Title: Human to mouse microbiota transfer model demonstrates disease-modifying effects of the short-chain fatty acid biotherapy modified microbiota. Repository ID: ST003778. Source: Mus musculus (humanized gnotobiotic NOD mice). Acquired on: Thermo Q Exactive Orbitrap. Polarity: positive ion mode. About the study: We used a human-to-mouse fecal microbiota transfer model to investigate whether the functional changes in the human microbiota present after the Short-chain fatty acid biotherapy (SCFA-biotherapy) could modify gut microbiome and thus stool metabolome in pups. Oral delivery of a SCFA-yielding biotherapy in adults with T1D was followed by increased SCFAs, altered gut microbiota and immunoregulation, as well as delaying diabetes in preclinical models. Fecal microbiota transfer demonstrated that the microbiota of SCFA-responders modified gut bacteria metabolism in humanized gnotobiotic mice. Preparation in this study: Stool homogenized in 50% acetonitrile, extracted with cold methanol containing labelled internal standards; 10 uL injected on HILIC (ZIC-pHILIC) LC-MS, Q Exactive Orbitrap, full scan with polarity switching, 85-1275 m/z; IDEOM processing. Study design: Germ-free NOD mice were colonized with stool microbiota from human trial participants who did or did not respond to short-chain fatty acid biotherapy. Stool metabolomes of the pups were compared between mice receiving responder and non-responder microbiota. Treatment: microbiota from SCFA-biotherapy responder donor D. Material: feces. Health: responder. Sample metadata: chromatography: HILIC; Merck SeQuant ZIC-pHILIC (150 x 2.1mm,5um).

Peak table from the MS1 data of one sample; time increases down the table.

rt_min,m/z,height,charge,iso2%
5.02,392.2151,1.5e6,-,-
5.02,289.1781,1.5e6,-,-
5.02,280.1655,1.4e6,-,-
5.02,249.1856,1.4e6,-,-
5.02,255.1592,1.3e6,-,-
5.02,307.1660,1.3e6,-,-
5.02,173.0812,1.3e6,-,-
5.02,446.2264,1.3e6,-,-
5.02,267.1592,1.2e6,-,-
5.02,403.2540,1.2e6,-,-
5.02,372.2390,1.2e6,-,-
5.02,409.1974,1.1e6,-,-
5.02,438.2331,1.1e6,-,-
5.03,291.1959,5.5e6,1,-
5.03,541.2666,5.3e6,-,-
5.03,191.0921,5.2e6,-,-
5.03,327.2174,4.6e6,-,-
5.03,311.2223,4.1e6,1,-
5.03,336.1926,3.9e6,-,-
5.03,227.1284,3.8e6,-,-
5.03,429.2342,3.8e6,-,-
5.03,405.2188,3.6e6,-,-
5.03,265.1552,3.2e6,-,-
5.03,425.2401,3.2e6,-,-
5.03,302.2089,2.9e6,-,-
5.03,535.2771,2.3e6,-,-
5.03,361.2216,2.1e6,-,-
5.03,410.1635,2.0e6,-,-
5.03,348.1572,2.0e6,-,-
5.03,343.2110,2.0e6,-,-
5.03,316.2242,2.0e6,-,-
5.03,325.2014,1.8e6,-,-
5.03,338.1731,1.8e6,-,-
5.03,299.1611,1.7e6,-,-
5.03,275.1857,1.6e6,-,-
5.03,325.1764,1.6e6,-,-
5.03,443.2510,1.6e6,-,-
5.03,354.2030,1.4e6,-,-
5.03,288.1804,1.4e6,-,-
5.03,271.1662,1.4e6,-,-
5.03,293.1238,1.4e6,-,-
5.03,195.1385,1.4e6,-,-
5.03,366.1673,1.4e6,-,-
5.03,375.2161,1.3e6,-,-
5.03,479.2492,1.3e6,-,-
5.03,273.1698,1.3e6,-,-
5.03,507.2830,1.3e6,-,-
5.03,404.2641,1.3e6,-,-
5.03,339.1933,1.3e6,-,-
5.03,392.1845,1.3e6,-,-
5.03,456.2128,1.3e6,-,-
5.03,367.1869,1.2e6,-,-
5.03,257.1752,1.2e6,-,-
5.03,509.2619,1.1e6,-,-
5.03,291.1459,1.1e6,-,-
5.03,455.2514,1.1e6,-,-
5.03,247.1331,1.1e6,-,-
5.03,465.2334,1.1e6,-,-
5.03,412.2091,1.1e6,-,-
5.05,378.2494,4.0e6,-,-
5.05,251.1647,3.7e6,-,-
5.05,425.1920,3.5e6,1,-
5.05,452.2401,2.9e6,-,-
5.05,397.1991,2.8e6,-,-
5.05,340.1878,2.8e6,-,-
5.05,395.1812,2.7e6,-,-
5.05,322.1777,2.6e6,-,-
5.05,366.2031,2.4e6,-,-
5.05,298.1479,2.4e6,-,-
5.05,360.2373,2.3e6,-,-
5.05,181.0864,2.2e6,-,-
5.05,307.1906,2.1e6,-,-
5.05,360.1568,2.0e6,-,-
5.05,424.2083,1.9e6,-,-
5.05,401.2043,1.7e6,-,-
5.05,442.1975,1.5e6,-,-
5.05,423.2238,1.5e6,-,-
5.05,318.2278,1.4e6,-,-
5.05,520.2802,1.4e6,-,-
5.05,324.1921,1.4e6,-,-
5.05,445.2304,1.3e6,-,-
5.05,285.1820,1.3e6,-,-
5.05,237.1489,1.3e6,-,-
5.05,244.1547,1.3e6,-,-
5.05,495.2472,1.3e6,-,-
5.05,346.2334,1.2e6,-,-
5.05,573.3227,1.2e6,-,-
5.05,300.1799,1.2e6,-,-
5.05,235.1334,1.2e6,-,-
5.05,273.1837,1.1e6,-,-
5.05,442.1656,1.1e6,-,-
5.05,379.1873,1.1e6,-,-
5.05,350.1733,1.1e6,-,-
5.06,391.2091,4.9e6,-,-
5.06,467.2515,4.3e6,-,-
5.06,359.2289,3.5e6,-,-
5.06,358.1980,3.2e6,-,-
5.06,344.1828,2.9e6,-,-
5.06,444.2119,2.0e6,-,-
5.06,611.2670,1.5e6,-,-
